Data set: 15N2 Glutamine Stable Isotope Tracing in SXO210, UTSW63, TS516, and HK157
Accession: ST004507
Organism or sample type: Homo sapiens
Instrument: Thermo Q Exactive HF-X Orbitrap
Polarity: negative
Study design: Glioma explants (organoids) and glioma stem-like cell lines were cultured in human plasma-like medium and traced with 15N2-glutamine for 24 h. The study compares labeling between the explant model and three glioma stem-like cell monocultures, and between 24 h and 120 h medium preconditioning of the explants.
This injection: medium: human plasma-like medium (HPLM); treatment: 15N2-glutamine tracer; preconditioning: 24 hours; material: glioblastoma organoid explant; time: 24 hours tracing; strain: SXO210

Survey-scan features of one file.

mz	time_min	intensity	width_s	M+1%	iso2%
89.044	7.75	6.6e4	9	-	-
122.035	7.75	5.2e4	23	-	-
156.998	7.76	3.6e5	69	-	-
214.783	7.76	3.3e5	7	-	-
157.006	7.76	1.8e5	8	-	-
195.906	7.76	1.6e5	19	-	-
340.203	7.76	8.3e4	22	-	-
269.248	7.76	5.9e4	43	-	-
176.009	7.76	4.7e4	7	-	-
212.786	7.78	2.1e5	8	-	-
96.977	7.78	1.4e5	8	-	-
239.059	7.78	1.2e5	39	-	-
167.836	7.80	5.7e5	5	-	-
216.780	7.80	2.9e5	7	-	-
80.965	7.80	2.3e5	6	-	-
184.061	7.80	2.1e5	17	-	-
330.861	7.80	1.7e5	5	-	-
218.778	7.80	1.4e5	7	-	-
255.881	7.80	1.1e5	6	-	-
110.976	7.80	1.1e5	3	-	-
74.962	7.80	1.0e5	7	-	-
297.972	7.80	8.6e4	7	-	-
169.833	7.82	5.7e5	5	-	-
140.072	7.82	4.4e5	15	-	-
176.826	7.82	4.3e5	7	-	-
173.831	7.82	3.6e5	6	-	-
136.863	7.82	3.6e5	6	-	-
196.065	7.82	3.6e5	18	-	-
171.833	7.82	2.7e5	10	-	-
286.772	7.82	2.3e5	6	-	-
327.181	7.82	1.9e5	17	-	-
260.980	7.82	1.8e5	9	-	-
258.982	7.82	1.6e5	6	-	-
154.966	7.82	1.4e5	41	-	-
175.828	7.82	1.2e5	9	-	-
212.928	7.84	5.3e5	15	-	-
181.966	7.84	4.9e5	7	-	-
137.940	7.84	4.4e5	43	-	-
131.957	7.84	4.1e5	5	-	-
319.006	7.84	3.6e5	5	-	-
165.837	7.84	2.8e5	3	-	-
163.840	7.84	2.4e5	6	-	-
178.072	7.84	2.0e5	13	-	-
79.957	7.84	2.0e5	13	-	-
183.963	7.84	1.7e5	6	-	-
226.816	7.84	1.7e5	3	-	-
283.030	7.84	1.7e5	9	-	-
197.940	7.84	1.5e5	7	-	-
217.072	7.84	9.6e4	13	-	-
170.875	7.84	8.6e4	8	-	-
193.065	7.84	8.2e4	7	-	-
146.867	7.86	6.5e5	9	-	-
108.012	7.86	5.8e5	10	-	-
302.928	7.86	4.7e5	11	-	-
356.915	7.86	4.1e5	10	-	-
379.909	7.86	4.0e5	10	-	-
112.896	7.86	3.6e5	11	-	-
334.913	7.86	3.3e5	11	-	-
128.892	7.86	3.3e5	9	-	-
132.946	7.86	3.2e5	14	-	-
433.896	7.86	2.4e5	9	-	-
435.893	7.86	1.9e5	7	-	-
260.925	7.86	1.6e5	9	-	-
94.942	7.86	1.4e5	9	-	-
510.875	7.86	1.4e5	5	-	-
184.831	7.86	1.2e5	5	-	-
163.061	7.86	8.7e4	22	-	-
196.904	7.86	8.5e4	8	-	-
242.985	7.86	8.3e4	28	-	-
292.891	7.88	5.7e5	6	-	-
275.935	7.88	5.1e5	11	-	-
234.931	7.88	4.6e5	10	-	-
253.942	7.88	3.8e5	6	-	-
287.911	7.88	3.5e5	18	-	-
364.889	7.88	3.3e5	6	-	-
225.257	7.88	3.1e5	15	-	-
277.931	7.88	3.1e5	10	-	-
199.954	7.88	3.1e5	8	-	-
234.921	7.88	2.7e5	14	-	-
157.050	7.88	2.1e5	14	-	-
358.912	7.88	1.9e5	8	-	-
148.864	7.88	1.7e5	8	-	-
357.915	7.88	1.7e5	10	-	-
268.901	7.88	1.5e5	13	-	-
366.886	7.88	1.3e5	7	-	-
316.902	7.88	1.2e5	7	-	-
112.015	7.88	1.2e5	9	-	-
180.859	7.88	1.1e5	6	-	-
201.113	7.88	7.3e4	9	-	-
251.945	7.90	4.8e5	7	-	-
70.946	7.90	4.2e5	8	-	-
162.982	7.90	4.0e5	38	-	-
78.959	7.90	3.6e5	7	-	-
233.924	7.90	3.5e5	15	-	-
301.931	7.90	2.5e5	10	-	-
335.902	7.90	2.3e5	10	-	-
315.905	7.90	1.8e5	13	-	-
80.975	7.90	1.2e5	8	-	-
156.043	7.90	1.1e5	7	-	-
192.958	7.90	7.5e4	10	-	-
144.869	7.92	4.5e5	11	-	-
72.943	7.92	3.9e5	8	-	-
130.889	7.92	3.8e5	9	-	-
187.097	7.92	3.5e5	15	-	-
131.035	7.92	3.3e5	11	-	-
364.980	7.92	2.7e5	13	-	-
143.035	7.92	2.7e5	7	-	-
355.919	7.92	2.4e5	9	-	-
200.951	7.92	2.3e5	8	-	-
236.928	7.92	2.1e5	11	-	-
96.952	7.92	2.0e5	11	-	-
159.066	7.92	1.9e5	26	-	-
142.051	7.92	1.7e5	10	-	-
96.972	7.92	1.7e5	10	-	-
129.019	7.92	1.7e5	18	-	-
127.015	7.92	1.6e5	31	-	-
168.989	7.92	1.6e5	20	-	-
166.860	7.92	1.4e5	15	-	-
176.961	7.92	1.3e5	5	-	-
204.825	7.92	1.1e5	8	-	-
116.972	7.94	4.3e5	35	-	-
406.902	7.94	3.9e5	11	-	-
308.098	7.94	3.7e5	6	-	-
434.892	7.94	3.5e5	10	-	-
278.928	7.94	3.1e5	9	-	-
162.842	7.94	2.8e5	10	-	-
436.889	7.94	2.3e5	10	-	-
168.857	7.94	2.2e5	10	-	-
268.012	7.94	2.1e5	7	-	-
208.877	7.94	1.8e5	11	-	-
142.045	7.94	1.6e5	7	-	-
84.991	7.94	1.6e5	16	-	-
439.876	7.94	1.5e5	13	-	-
134.943	7.94	1.3e5	6	-	-
132.030	7.95	6.2e5	7	-	-
112.999	7.95	5.8e5	22	-	-
136.863	7.95	5.4e5	9	-	-
121.026	7.95	4.6e5	6	-	-
77.040	7.95	4.2e5	3	-	-
116.035	7.95	3.9e5	19	-	-
181.038	7.95	2.9e5	8	-	-
309.171	7.95	2.8e5	7	-	-
136.891	7.95	2.7e5	13	-	-
248.054	7.95	2.6e5	15	-	-
178.022	7.95	2.5e5	3	-	-
484.879	7.95	2.5e5	8	-	-
108.904	7.95	2.4e5	8	-	-
164.035	7.95	1.5e5	9	-	-
334.920	7.95	1.4e5	11	-	-
187.061	7.95	1.4e5	22	-	-
212.839	7.95	1.3e5	13	-	-
137.035	7.95	1.2e5	21	-	-
238.108	7.95	1.0e5	32	-	-
77.867	7.95	7.4e4	25	-	-
156.001	7.97	6.4e5	54	-	-
72.993	7.97	4.8e5	13	-	-
78.919	7.97	4.7e5	6	-	-
80.917	7.97	4.7e5	5	-	-
152.884	7.97	3.7e5	14	-	-
265.148	7.97	3.6e5	13	-	-
127.051	7.97	3.5e5	8	-	-
396.865	7.97	3.4e5	11	-	-
379.082	7.97	3.3e5	8	-	-
440.872	7.97	3.2e5	14	41	-
225.254	7.97	3.2e5	5	-	-
150.886	7.97	3.1e5	14	-	-
300.749	7.97	2.7e5	15	-	-
282.777	7.97	2.5e5	7	-	-
242.176	7.97	2.4e5	8	-	-
205.017	7.97	2.2e5	7	-	-
210.842	7.97	2.0e5	6	-	-
224.819	7.97	1.7e5	13	-	-
302.746	7.97	1.6e5	6	-	-
332.923	7.97	1.4e5	11	-	-
266.804	7.97	1.3e5	14	-	-
124.004	7.97	1.3e5	14	-	-
112.004	7.97	1.3e5	15	-	-
140.035	7.97	1.2e5	19	-	-
126.031	7.97	1.1e5	31	-	-
156.912	7.97	1.1e5	8	-	-
77.878	7.97	8.6e4	14	-	-
203.020	7.99	5.6e5	8	-	-
184.984	7.99	3.4e5	118	-	-
284.775	7.99	3.0e5	8	-	-
268.801	7.99	2.7e5	7	-	-
254.882	7.99	2.4e5	9	-	-
168.027	7.99	2.2e5	30	-	-
162.563	7.99	2.1e5	9	-	-
270.798	7.99	1.7e5	6	-	-
155.037	7.99	1.7e5	29	-	-
116.071	7.99	1.3e5	28	-	-
165.897	7.99	1.2e5	10	-	-
128.037	7.99	1.2e5	10	-	-
138.860	7.99	7.9e4	17	-	-
77.810	7.99	6.6e4	13	-	-
134.866	8.01	5.4e5	17	-	-
77.040	8.01	5.1e5	11	-	-
169.833	8.01	4.8e5	11	-	-
136.991	8.01	3.4e5	46	-	-
252.884	8.01	2.3e5	5	-	-
118.992	8.01	1.8e5	24	-	-
138.019	8.01	1.8e5	22	-	-
218.986	8.01	1.7e5	20	-	-
147.030	8.01	1.6e5	9	-	-
100.004	8.01	1.4e5	26	-	-
300.490	8.01	1.4e5	48	-	-
86.025	8.01	1.2e5	13	-	-
229.072	8.01	1.1e5	39	-	-
221.024	8.01	1.1e5	10	-	-
194.906	8.03	4.0e5	13	-	-
222.978	8.03	2.4e5	13	-	-
201.077	8.03	1.7e5	14	-	-
74.962	8.03	1.4e5	13	-	-
72.009	8.03	7.9e4	24	-	-
341.109	8.05	3.0e5	10	-	-
298.886	8.07	3.6e5	9	-	-
284.267	8.07	2.5e5	65	-	-
300.883	8.09	4.1e5	10	-	-
165.029	8.09	3.9e5	21	-	-
125.899	8.09	2.6e5	52	-	-
218.919	8.09	1.8e5	7	-	-
316.880	8.09	1.5e5	6	-	-
95.025	8.09	1.5e5	13	-	-
299.026	8.09	1.3e5	11	-	-
125.900	8.11	3.3e5	132	-	-
302.881	8.11	2.6e5	8	-	-
165.983	8.11	2.5e5	15	-	-
262.909	8.11	1.6e5	7	-	-
264.906	8.11	1.5e5	5	-	-
123.009	8.11	6.3e4	8	-	-
113.036	8.13	2.8e5	9	-	-
96.977	8.13	2.1e5	16	-	-
418.901	8.13	1.8e5	17	-	-
191.002	8.13	1.4e5	7	-	-
158.989	8.13	1.2e5	31	-	-
77.867	8.13	6.5e4	13	-	-
149.944	8.13	6.0e4	10	-	-
121.026	8.14	5.2e5	10	-	-
114.019	8.14	3.1e5	40	-	-
189.005	8.14	2.9e5	9	-	-
213.049	8.14	2.4e5	11	-	-
254.961	8.14	1.9e5	27	-	-
201.025	8.14	1.8e5	61	-	-
118.969	8.14	1.6e5	24	-	-
127.001	8.14	9.4e4	6	-	-
233.924	8.16	3.9e5	6	-	-
174.955	8.16	3.9e5	26	-	-
310.902	8.16	3.8e5	5	-	-
225.256	8.16	3.7e5	27	-	-
166.025	8.16	2.6e5	16	-	-
234.921	8.16	2.4e5	5	-	-
95.980	8.16	2.3e5	35	-	-
155.947	8.16	2.3e5	6	-	-
285.081	8.16	1.5e5	5	-	-
129.092	8.16	1.3e5	21	-	-
165.897	8.16	1.1e5	29	-	-
165.579	8.16	1.0e5	17	-	-
114.056	8.16	1.0e5	57	-	-
76.970	8.18	5.0e5	50	-	-
416.962	8.18	2.3e5	21	-	-
305.011	8.18	1.8e5	9	-	-
127.897	8.18	1.7e5	14	-	-
89.026	8.18	1.6e5	32	-	-
121.021	8.18	1.3e5	13	-	-
153.029	8.18	1.3e5	14	-	-
111.009	8.18	1.2e5	54	-	-
163.004	8.18	1.1e5	23	-	-
119.060	8.18	1.0e5	10	-	-
165.054	8.18	9.0e4	10	-	-
233.979	8.18	8.9e4	23	-	-
247.022	8.18	8.9e4	25	-	-
173.957	8.20	5.2e5	39	-	-
156.028	8.20	2.2e5	9	-	-
80.012	8.20	8.3e4	23	-	-
167.531	8.22	2.0e5	13	-	-
285.989	8.22	1.6e5	23	-	-
164.993	8.22	1.2e5	24	-	-
196.983	8.22	9.5e4	21	-	-
338.895	8.22	8.1e4	10	-	-
79.957	8.22	7.8e4	18	-	-
124.004	8.22	6.6e4	8	-	-
165.031	8.24	5.2e5	10	-	-
137.996	8.24	2.2e5	44	-	-
164.998	8.24	1.2e5	10	-	-
77.040	8.26	6.3e5	28	-	-
217.003	8.26	2.5e5	18	-	-
90.971	8.26	1.8e5	77	-	-
207.051	8.26	1.2e5	26	-	-
338.984	8.28	3.3e5	32	-	-
162.563	8.28	2.0e5	11	-	-
86.025	8.28	1.2e5	40	-	-
195.051	8.28	1.0e5	11	-	-
165.002	8.30	3.7e5	11	-	-
337.898	8.30	1.6e5	22	-	-
406.902	8.30	1.1e5	13	-	-
227.201	8.30	1.1e5	11	-	-
171.139	8.30	1.0e5	14	-	-
95.976	8.30	9.8e4	8	-	-
231.060	8.30	9.1e4	9	-	-
242.176	8.30	7.7e4	11	-	-
309.171	8.30	7.4e4	18	-	-
99.020	8.30	7.1e4	21	-	-
186.038	8.32	2.6e5	9	-	-
168.989	8.32	1.2e5	34	-	-
161.994	8.32	1.1e5	7	-	-
440.883	8.32	1.1e5	28	-	-
116.959	8.32	1.1e5	28	-	-
135.045	8.32	8.3e4	24	-	-
120.022	8.32	7.2e4	37	-	-
339.927	8.32	6.5e4	15	-	-
236.918	8.32	6.2e4	9	-	-
112.040	8.32	5.9e4	7	-	-
225.253	8.34	3.2e5	19	-	-
242.966	8.34	9.6e4	13	-	-
141.019	8.34	8.3e4	9	-	-
340.924	8.35	2.1e5	34	-	-
103.040	8.35	1.2e5	32	-	-
220.887	8.35	8.3e4	28	-	-
196.065	8.35	8.2e4	28	-	-
119.059	8.37	1.7e5	35	-	-
156.944	8.37	1.1e5	13	-	-
155.037	8.37	9.9e4	24	-	-
134.047	8.37	8.8e4	15	-	-
235.953	8.37	8.4e4	15	-	-
214.833	8.37	7.6e4	13	-	-
242.080	8.39	4.8e5	9	-	-
168.043	8.39	3.1e5	9	-	-
240.969	8.39	1.9e5	40	-	-
78.959	8.39	1.6e5	10	-	-
278.000	8.39	1.6e5	13	-	-
174.088	8.39	1.5e5	8	-	-
131.082	8.39	1.4e5	6	-	-
300.883	8.39	1.3e5	10	-	-
234.976	8.39	1.2e5	19	-	-
96.977	8.39	1.0e5	6	-	-
187.061	8.39	1.0e5	11	-	-
238.108	8.39	7.0e4	9	-	-
100.356	8.39	4.3e4	11	-	-
139.975	8.41	9.8e4	67	-	-
297.153	8.41	8.7e4	22	-	-
171.066	8.41	8.4e4	11	-	-
139.007	8.41	6.9e4	8	-	-
89.043	8.41	6.4e4	16	-	-
157.123	8.43	3.8e5	444	-	-
142.996	8.43	1.9e5	53	-	-
223.028	8.43	1.4e5	15	-	-
80.917	8.43	8.8e4	16	-	-
174.962	8.43	7.5e4	11	-	-
299.026	8.43	7.2e4	8	-	-
215.056	8.43	6.3e4	11	-	-
328.058	8.45	3.0e5	10	-	-
272.089	8.45	1.0e5	13	-	-
250.948	8.45	6.9e4	16	-	-
165.031	8.47	4.9e5	20	-	-
165.007	8.47	4.9e5	11	-	-
165.036	8.47	2.8e5	21	-	-
344.032	8.47	1.2e5	10	-	-
233.030	8.47	1.0e5	8	-	-
366.014	8.47	7.2e4	6	-	-
140.035	8.47	6.0e4	20	-	-
152.002	8.49	2.9e5	7	-	-
184.002	8.49	1.2e5	8	-	-
320.011	8.49	1.1e5	8	-	-
228.049	8.49	1.0e5	6	-	-
116.072	8.49	7.8e4	21	-	-
112.004	8.49	6.4e4	16	-	-
250.031	8.51	2.3e5	7	-	-
266.005	8.51	1.7e5	8	-	-
315.081	8.51	1.7e5	6	-	-
168.028	8.53	3.8e5	9	-	-
256.236	8.53	3.4e5	444	-	-
102.064	8.53	1.8e5	24	-	-
239.060	8.53	1.6e5	40	-	-
221.066	8.53	8.4e4	7	-	-
197.958	8.53	7.5e4	15	-	-
134.047	8.53	5.4e4	10	-	-
119.011	8.55	1.6e5	20	-	-
112.051	8.55	1.2e5	37	-	-
85.029	8.55	1.1e5	29	-	-
155.947	8.55	1.0e5	7	-	-
328.925	8.55	7.5e4	10	-	-
123.904	8.55	6.7e4	8	-	-
96.977	8.56	1.3e5	18	-	-
80.012	8.56	1.2e5	48	-	-
149.944	8.56	1.1e5	77	-	-
72.009	8.56	1.1e5	18	-	-
140.986	8.56	1.0e5	21	-	-
154.966	8.56	9.8e4	26	-	-
128.037	8.56	9.2e4	14	-	-
158.970	8.58	2.5e5	262	-	-
163.061	8.58	2.5e5	49	-	-
185.118	8.58	7.4e4	8	-	-
260.918	8.58	6.9e4	9	-	-
173.045	8.60	1.7e5	23	-	-
202.072	8.60	1.7e5	9	-	-
236.918	8.60	9.9e4	16	-	-
113.061	8.60	5.6e4	7	-	-
122.022	8.62	2.6e5	160	-	-
166.018	8.62	1.8e5	20	-	-
182.043	8.62	1.1e5	7	-	-
